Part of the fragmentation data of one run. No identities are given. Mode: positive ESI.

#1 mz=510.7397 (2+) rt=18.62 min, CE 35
424.3698:13 429.8682:6 438.3704:100 447.5055:2 452.3161:67 461.4151:41 487.8983:17 496.9938:4

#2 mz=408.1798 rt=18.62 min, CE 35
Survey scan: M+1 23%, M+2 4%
162.0771:23 262.0023:64 279.1231:100 333.1688:17 390.1429:4

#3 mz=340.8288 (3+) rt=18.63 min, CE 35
315.6143:3 325.6409:21 331.6639:6 396.8918:3 402.6384:3 438.3587:9 447.3251:4 452.2852:9 461.3550:100 475.3203:8

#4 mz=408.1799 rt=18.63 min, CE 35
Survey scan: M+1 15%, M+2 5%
162.1349:22 262.0371:62 279.0979:100 333.1769:16 390.1108:3

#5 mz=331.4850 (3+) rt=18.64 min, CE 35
306.3871:11 315.6777:14 316.2836:30 322.2316:17 396.7808:9 402.5915:4 424.0347:9 424.8506:2 437.2921:4 438.4601:12 447.3286:26 452.6513:3 461.3573:100 475.3279:26

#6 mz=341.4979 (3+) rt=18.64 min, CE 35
315.6855:2 325.0300:2 325.8924:25 331.7636:8 396.8632:4 402.7021:2 403.3744:2 438.4244:7 447.4016:3 452.3781:11 461.4216:100 462.3994:14 475.3753:8

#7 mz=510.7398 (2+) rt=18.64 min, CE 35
424.4033:13 429.8967:7 438.3880:100 447.2044:3 452.2997:70 461.2454:32 461.8710:7 487.8746:16 496.9090:5

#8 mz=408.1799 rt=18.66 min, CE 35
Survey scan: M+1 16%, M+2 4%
162.0492:21 261.9784:59 279.1665:100 333.1302:17 390.1845:4

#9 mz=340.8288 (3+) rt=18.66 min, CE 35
316.2678:3 325.6032:18 331.6282:5 402.8918:4 438.1629:7 447.1790:3 452.4297:9 461.3817:100 475.3788:8

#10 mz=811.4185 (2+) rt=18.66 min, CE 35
308.2274:4 439.2922:2 538.1213:2 658.0937:3 666.0492:24 666.9359:5 680.0201:74 680.9588:11 722.6282:17 723.4483:3 727.5818:6 728.5182:3 736.5436:100 737.4631:18 780.2127:3 788.1232:16 788.9558:4 793.0870:8 793.8372:3 994.3943:5 1065.3535:9 1066.4573:7 1164.4854:22 1165.5317:13 1166.5291:5 1221.5063:12 1222.4922:8 1223.5258:3

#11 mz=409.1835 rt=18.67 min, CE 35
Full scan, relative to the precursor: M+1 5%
162.0576:16 262.0186:48 263.1411:8 279.0779:100 280.1241:13 333.1381:13 334.1794:3 390.1269:3

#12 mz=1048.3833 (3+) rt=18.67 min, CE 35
970.8621:12 973.0702:8 983.4753:10 987.5487:9 990.1108:10 993.0205:9 993.9520:14 994.8018:16 1000.3173:8 1003.8127:15 1005.1599:10 1006.2825:8 1008.4390:10 1009.3569:10 1012.0745:22 1014.2316:24 1015.4083:14 1017.5449:19 1018.2119:20 1021.2848:37 1022.0967:17 1023.6882:26 1027.4373:100 1028.1614:8 1378.0923:12 1435.8132:11 1490.4596:10 1491.5067:13

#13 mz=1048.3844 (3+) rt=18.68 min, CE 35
957.1138:15 965.9305:17 968.8604:15 978.6189:27 988.7117:53 992.3054:20 993.0635:20 994.3431:25 995.1948:20 996.2874:24 1001.6261:27 1002.6714:26 1008.5210:22 1014.0027:47 1014.8044:26 1016.0320:31 1017.8308:59 1021.3030:69 1022.0720:30 1023.7256:55 1027.0930:57 1027.8430:100 1369.2638:15 1413.2733:15 1436.5612:27 1459.1599:19 1490.6744:26 1491.5609:26

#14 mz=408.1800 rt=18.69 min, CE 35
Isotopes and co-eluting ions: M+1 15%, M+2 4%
162.1184:19 262.1302:59 279.0267:100 333.1508:16 390.1805:3

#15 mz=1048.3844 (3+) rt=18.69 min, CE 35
957.5858:14 969.1887:10 972.7039:16 976.8613:11 982.8846:13 988.4376:15 991.8280:26 994.2644:21 1000.5728:10 1008.1547:10 1009.9219:14 1012.2144:13 1014.2262:16 1015.2170:20 1017.7161:50 1021.3676:54 1023.5039:42 1024.2876:18 1027.0942:100 1027.7390:17 1029.7521:10 1264.3022:9 1378.0238:24 1406.8068:13 1435.7262:23 1458.7198:10 1459.8126:11 1490.8158:32

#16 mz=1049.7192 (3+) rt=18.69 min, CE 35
962.2192:23 975.5696:21 985.6294:24 988.6702:26 989.8369:22 994.4471:67 995.4109:41 996.6102:21 1003.2109:26 1008.8855:34 1012.0729:51 1012.7705:23 1014.3695:21 1015.1516:30 1018.0127:87 1018.9774:34 1021.3943:44 1022.2672:49 1024.2144:64 1027.2810:65 1028.1213:100 1030.6602:30 1033.6952:28 1369.9321:26 1379.0103:30 1436.6968:22 1454.0386:21 1491.5804:41

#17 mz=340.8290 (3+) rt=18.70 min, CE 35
301.9313:2 316.2584:2 325.5751:24 331.5823:6 396.6582:3 402.8419:5 438.3618:9 447.2080:3 452.3218:10 461.3272:100 475.4815:9

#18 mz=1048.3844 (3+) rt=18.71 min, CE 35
985.7733:10 987.1323:8 988.6121:14 994.5063:31 999.4547:9 1000.4951:9 1002.2271:11 1005.6661:9 1006.4213:9 1008.6990:13 1010.0062:15 1012.1594:22 1015.0703:15 1015.9747:15 1017.3505:14 1018.1516:32 1020.6677:10 1021.4042:34 1022.1069:13 1023.7230:41 1024.3608:18 1027.5132:100 1378.3301:15 1435.6655:23 1436.7433:9 1459.9744:9 1490.2736:11 1491.6345:12

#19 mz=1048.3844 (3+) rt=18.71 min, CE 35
959.6165:18 963.3903:17 967.2913:21 972.7883:17 988.3685:34 991.9292:21 992.7646:15 994.3445:16 998.8374:17 1002.4844:25 1008.0343:15 1008.6873:14 1011.8884:36 1014.1259:31 1015.9460:26 1017.7935:61 1020.8474:34 1021.4609:52 1023.6490:43 1027.1572:100 1027.8467:33 1029.3462:15 1031.3375:12 1378.0929:39 1406.3951:26 1435.6908:36 1453.4774:14 1490.7737:23

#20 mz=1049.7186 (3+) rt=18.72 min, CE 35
907.5566:20 957.9421:26 988.1117:36 989.1824:30 990.9049:22 991.9329:27 992.9414:23 994.5410:44 1001.0382:30 1002.4514:52 1003.2133:27 1009.2438:28 1012.8241:23 1014.9424:45 1017.5974:22 1018.2390:55 1018.9929:28 1021.5223:28 1022.2645:41 1024.1907:84 1026.8684:24 1027.9104:100 1378.6644:22 1431.8562:20 1436.4844:30 1454.5485:30 1460.6438:34 1492.0892:21

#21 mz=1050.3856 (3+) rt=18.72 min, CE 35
949.3542:11 967.9407:12 968.7904:12 972.0614:12 981.4238:13 989.0675:16 989.8479:13 992.7600:15 995.3708:53 997.2330:21 1001.7261:13 1003.4568:22 1005.7650:13 1009.8229:14 1012.8578:14 1013.5494:25 1015.7466:30 1016.5999:13 1018.4143:19 1019.1414:28 1021.9011:12 1022.5743:51 1024.5963:43 1025.2468:21 1028.3420:100 1029.0911:23 1034.4275:12 1379.6400:14

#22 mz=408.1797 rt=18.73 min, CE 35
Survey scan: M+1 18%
162.1231:23 262.0719:49 279.0591:100 333.2034:17 390.2573:4

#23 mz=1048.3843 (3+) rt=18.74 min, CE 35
942.0978:21 979.5652:22 985.2466:27 986.5237:14 994.1482:12 995.0052:23 997.0662:14 1006.2229:13 1008.9023:29 1012.3304:22 1014.2728:36 1015.2050:14 1018.0471:72 1021.1532:68 1022.0211:19 1023.7920:62 1024.8149:57 1027.3468:100 1028.1461:37 1378.1156:34 1406.9103:13 1428.8080:13 1435.6362:45 1459.0679:13 1459.8693:15 1488.7584:12 1490.8151:12 1491.6808:12

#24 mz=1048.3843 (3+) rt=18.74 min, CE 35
958.5498:15 985.1809:12 990.2633:17 992.7002:20 994.2579:19 996.6216:12 997.6553:13 1005.6477:12 1008.6577:20 1013.9783:15 1015.7141:14 1017.7261:19 1021.0532:32 1021.7450:18 1026.8239:14 1027.4485:100 1028.2515:11 1302.3235:11 1320.9901:11 1374.4039:14 1397.8000:12 1413.4567:11 1436.0055:12 1441.9235:11 1452.8221:11 1458.2047:14 1459.3898:16 1481.8754:15

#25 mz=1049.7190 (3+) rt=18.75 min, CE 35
958.0024:27 973.4899:15 986.9315:16 989.1626:19 994.7108:46 997.0121:25 999.7473:20 1001.7307:18 1002.7716:34 1007.3727:20 1010.9768:27 1011.9824:19 1012.9025:25 1014.8618:22 1015.5392:21 1016.2737:15 1018.3185:51 1019.1061:17 1021.9980:98 1024.1614:42 1025.4536:17 1027.7627:100 1028.5356:32 1033.6071:18 1422.3168:18 1436.1691:29 1437.0820:19 1492.0209:16

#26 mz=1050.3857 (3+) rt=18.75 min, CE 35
964.3655:11 968.3824:10 973.8839:14 983.6482:14 989.2732:12 995.3546:42 996.6958:11 1002.2633:14 1009.3054:12 1011.3357:10 1012.9646:24 1015.0986:16 1015.7133:17 1016.5029:19 1018.4371:33 1019.1946:32 1021.3240:10 1022.4536:25 1023.2659:12 1024.7463:57 1025.7615:10 1028.2810:100 1029.2749:13 1031.3383:10 1034.3225:12 1437.1547:26 1461.5428:14 1492.1528:21

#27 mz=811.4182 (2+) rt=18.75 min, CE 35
308.2588:4 665.7922:9 666.5131:25 671.8364:3 679.8764:29 680.4924:58 681.3933:4 722.7571:20 723.4518:6 727.7759:4 728.4036:7 736.6541:100 737.3532:34 788.4888:18 793.3702:8 794.1973:7 994.3218:4 995.3542:5 1065.4821:8 1066.4143:7 1067.5144:3 1164.4745:11 1165.4893:23 1166.5596:8 1221.5244:8 1222.4668:13 1223.5732:4 1359.3434:3

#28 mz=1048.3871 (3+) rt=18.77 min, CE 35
965.1729:11 968.9380:12 973.5935:15 979.4622:12 985.2131:17 993.9401:22 994.8770:14 1000.7145:13 1001.9626:17 1006.0316:14 1011.8906:20 1012.5549:11 1014.2249:19 1015.0525:18 1018.2703:23 1021.6539:53 1023.5282:32 1024.5107:15 1027.2916:100 1028.2465:37 1355.0879:11 1372.9651:12 1435.5133:20 1436.5773:13 1459.1632:19 1482.3116:12 1487.9302:20 1491.6881:12

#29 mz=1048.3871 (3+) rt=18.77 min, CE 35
963.4698:12 969.0537:14 975.9069:16 977.1152:13 984.8827:16 992.9119:15 993.9427:22 1002.2345:26 1004.7533:12 1008.6519:21 1011.6921:30 1014.1394:24 1014.9553:18 1015.7922:18 1017.5522:21 1018.2762:19 1019.5425:15 1021.3572:91 1023.6101:60 1027.2903:100 1029.6385:16 1369.7054:13 1378.5150:16 1397.6639:12 1435.5649:30 1453.3707:12 1481.7191:12 1490.5066:18

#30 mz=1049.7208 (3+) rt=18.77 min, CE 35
952.9171:27 957.7267:23 968.3553:22 970.3645:25 974.0255:23 992.1472:25 993.7822:27 994.5618:47 1000.9463:22 1002.4567:28 1009.1796:28 1011.4552:18 1012.7793:20 1013.9924:23 1014.7383:18 1016.2062:22 1018.4863:48 1021.7253:63 1023.9717:61 1024.9984:22 1027.8280:100 1028.5278:43 1031.7009:18 1370.2577:18 1378.7582:20 1379.6564:19 1436.3535:38 1460.5571:19

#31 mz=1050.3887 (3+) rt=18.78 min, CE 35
965.4727:18 974.1487:17 989.7434:22 992.9708:34 995.2437:86 997.4056:20 1001.3860:32 1012.7266:23 1013.4908:23 1015.2297:46 1016.2893:31 1018.7257:69 1019.5432:20 1021.5697:22 1022.4780:42 1024.6603:80 1025.7070:29 1028.1814:100 1028.9083:47 1034.0538:17 1336.0280:17 1379.2208:19 1380.1029:28 1437.4391:24 1455.1338:18 1461.2653:20 1491.1404:16 1492.1047:23

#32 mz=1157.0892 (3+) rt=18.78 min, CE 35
797.2460:65 869.3044:100

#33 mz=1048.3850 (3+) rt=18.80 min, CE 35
960.3168:11 963.6344:17 970.1578:13 979.3481:18 984.7811:12 988.4050:12 993.8944:26 994.7883:18 1002.2211:21 1006.3058:17 1008.2509:20 1011.9653:15 1012.7142:12 1013.8230:12 1014.6860:30 1015.8389:20 1017.7443:43 1018.5343:43 1021.2146:38 1022.1223:18 1023.6367:28 1024.5710:14 1027.0801:50 1027.7856:100 1379.2870:11 1403.5966:11 1436.2162:24 1491.0148:17

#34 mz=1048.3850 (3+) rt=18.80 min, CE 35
911.6505:10 918.9799:7 951.9792:7 957.2885:11 963.9298:11 966.9263:7 975.2231:9 987.6785:11 994.4844:22 1000.3652:8 1006.1804:9 1008.3446:14 1010.2596:12 1011.8036:14 1014.0078:28 1016.2195:12 1017.7356:41 1018.8212:17 1021.3145:35 1023.5354:58 1027.2390:100 1378.1820:25 1401.3900:8 1430.6887:11 1435.6376:10 1441.6642:7 1447.3627:8 1490.5353:26

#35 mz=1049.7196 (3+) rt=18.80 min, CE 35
973.2906:18 980.4946:20 986.7640:18 988.7628:15 994.3877:23 995.0800:22 997.3796:15 1001.2347:17 1003.2252:17 1008.9154:20 1012.2928:35 1014.4519:29 1015.1593:22 1016.0891:18 1018.1809:37 1018.8733:24 1020.8113:19 1021.7554:46 1022.5361:19 1023.7034:35 1024.3990:22 1025.0222:15 1027.6691:100 1028.4253:46 1378.6820:24 1436.2805:34 1451.1193:15 1454.0387:18

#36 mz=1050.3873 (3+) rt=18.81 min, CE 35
965.9126:15 974.7285:13 983.2888:14 989.6997:17 992.5427:20 993.4679:14 995.4344:49 1001.7158:15 1003.3329:13 1007.3522:14 1009.5920:13 1012.2021:15 1013.1311:23 1015.0856:19 1016.1389:29 1018.7402:45 1019.6069:22 1020.9563:16 1022.4562:43 1024.5370:33 1025.5271:15 1028.4215:100 1029.3267:22 1034.8274:19 1436.8561:23 1438.0275:14 1454.5330:15 1492.5717:20

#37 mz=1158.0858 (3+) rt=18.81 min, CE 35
523.3078:44 1013.6278:87 1075.6962:64 1103.3268:44 1139.5919:98 1234.2903:100

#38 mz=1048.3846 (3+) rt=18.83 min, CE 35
919.1196:13 937.0919:13 948.3966:10 964.9414:11 969.8696:11 973.1748:16 975.7443:10 979.3828:11 984.9928:12 989.2565:23 992.4962:16 994.2458:47 996.6332:22 1006.4144:13 1008.6957:29 1013.8606:19 1015.9117:13 1017.2244:11 1018.0300:58 1021.6055:49 1023.6187:36 1024.5881:10 1027.3643:100 1028.1836:12 1377.7434:11 1426.8290:13 1436.1381:24 1490.8055:17

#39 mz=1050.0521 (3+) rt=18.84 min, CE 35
994.8972:45 1002.6836:13 1003.4668:13 1006.4214:15 1008.9926:19 1012.6760:24 1014.7335:24 1015.9911:41 1018.1887:42 1019.1521:24 1021.5327:31 1022.3840:36 1024.0959:40 1024.8630:27 1027.9161:100 1028.8381:34 1031.4060:13 1034.1802:17 1378.6647:16 1379.6050:16 1407.7169:13 1436.3623:21 1437.1996:19 1438.1178:16 1459.5599:14 1460.3125:14 1491.2742:18 1491.9611:13

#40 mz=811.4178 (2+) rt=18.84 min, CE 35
308.2101:6 456.2305:5 666.0044:41 667.0063:8 671.4210:6 679.7053:56 680.4672:70 681.4680:6 722.5901:38 723.4527:5 727.6443:13 728.4861:5 736.3004:97 736.9672:100 780.2056:3 787.7668:12 788.5084:16 793.0892:11 794.0567:10 994.4138:8 995.4567:5 1065.3916:17 1066.5078:10 1164.4570:38 1165.4946:21 1166.5693:9 1221.4623:17 1222.4976:14

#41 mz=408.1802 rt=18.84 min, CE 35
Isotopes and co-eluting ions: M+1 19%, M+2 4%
159.1064:2 162.0688:20 262.0565:42 279.1097:100 333.1506:8 390.1198:3

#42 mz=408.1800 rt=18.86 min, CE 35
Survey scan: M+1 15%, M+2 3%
162.0758:20 261.9881:41 279.1276:100 333.2004:8 390.1271:2

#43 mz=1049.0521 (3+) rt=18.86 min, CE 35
947.5809:12 967.7144:17 973.7327:12 979.0601:11 992.2568:14 993.0380:14 994.5590:24 996.8527:17 1001.1152:23 1002.4550:17 1003.1786:15 1009.2649:12 1011.6667:18 1014.2308:22 1015.0420:19 1017.4834:33 1018.1438:26 1021.4976:33 1023.7236:38 1024.3606:16 1027.2043:100 1027.8667:48 1033.2546:13 1378.2118:15 1406.7386:18 1436.2382:30 1488.6763:15 1491.3043:19

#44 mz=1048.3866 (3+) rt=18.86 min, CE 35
939.9646:10 963.0914:16 973.0088:14 994.2900:22 996.6736:9 998.6705:9 999.4199:14 1000.4089:14 1008.3938:12 1010.1106:11 1014.2266:27 1017.9717:25 1019.6248:10 1021.1365:22 1023.6023:52 1024.6912:10 1027.2123:100 1027.8925:11 1030.7255:14 1371.4640:9 1377.8206:9 1406.6986:16 1426.8920:11 1435.3910:11 1435.9940:16 1442.1854:14 1460.0536:12 1490.5928:22

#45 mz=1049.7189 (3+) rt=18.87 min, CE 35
952.5634:16 988.7950:19 991.4204:17 992.5215:21 993.3403:17 994.4053:47 995.3884:19 1001.0662:16 1003.3694:20 1009.4148:21 1012.2472:34 1014.8464:27 1015.5757:33 1016.5779:17 1018.3300:63 1019.1346:25 1020.1217:18 1021.9976:69 1023.7373:39 1024.6116:31 1027.6682:100 1028.4215:32 1033.7347:16 1335.5719:16 1378.8958:46 1436.6566:24 1488.7129:17 1491.2941:29

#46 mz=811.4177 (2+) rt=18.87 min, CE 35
308.1792:4 657.4440:2 666.0704:20 666.8915:4 671.3791:3 680.0292:64 680.9924:11 722.6041:15 723.5152:4 727.7278:5 728.4158:4 736.5352:100 737.4205:13 787.7376:8 788.3985:12 793.1982:7 794.0090:5 994.3900:4 995.3707:2 1065.4148:8 1066.4851:6 1164.4562:17 1165.4828:14 1166.4716:3 1221.4608:10 1222.5256:8 1223.4788:3

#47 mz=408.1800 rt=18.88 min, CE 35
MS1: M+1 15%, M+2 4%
162.1076:20 176.0354:2 262.0012:44 279.0664:100 333.1080:8 390.1582:2

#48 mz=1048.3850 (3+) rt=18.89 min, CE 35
935.9524:19 963.7192:18 985.5352:18 988.0968:16 993.0830:16 994.4126:37 996.6044:27 1000.5012:22 1002.5056:15 1008.6447:24 1010.9932:26 1012.1859:34 1014.2172:53 1015.9570:28 1017.6702:31 1018.4824:20 1021.2406:53 1022.0924:25 1023.4841:42 1024.1288:27 1027.2281:78 1027.9363:100 1377.8119:14 1403.5604:14 1436.3312:26 1459.9321:18 1491.6035:16 1501.0177:14

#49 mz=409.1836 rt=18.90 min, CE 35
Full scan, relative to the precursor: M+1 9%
159.1654:2 162.0881:15 262.0229:34 263.0642:2 279.0922:100 280.1165:6 333.2440:6 390.1340:2

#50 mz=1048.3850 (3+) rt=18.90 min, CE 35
942.5637:10 951.9093:11 962.9054:12 968.9928:19 970.3435:17 972.7581:12 982.3844:9 985.2268:13 988.1067:20 991.8303:17 994.3829:19 1002.4297:9 1006.2915:22 1011.1713:14 1014.1975:12 1017.3871:33 1018.1223:36 1021.3962:41 1023.3981:23 1024.7458:17 1027.1952:100 1027.8445:14 1378.2399:12 1435.9221:18 1445.8131:11 1458.8418:12 1465.3934:12 1490.5782:10

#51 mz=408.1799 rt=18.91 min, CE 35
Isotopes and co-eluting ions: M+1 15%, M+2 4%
159.2032:2 162.1208:20 176.0398:3 262.1342:40 279.1086:100 333.2169:8 390.2880:3

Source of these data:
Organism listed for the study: Spinacia oleracea
Instrument: LTQ-FT (Thermo Fisher Scientific)
This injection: organism: Spinacia oleracea; tissue: leaf; treatment: UV cut film; cultivar: Nihon
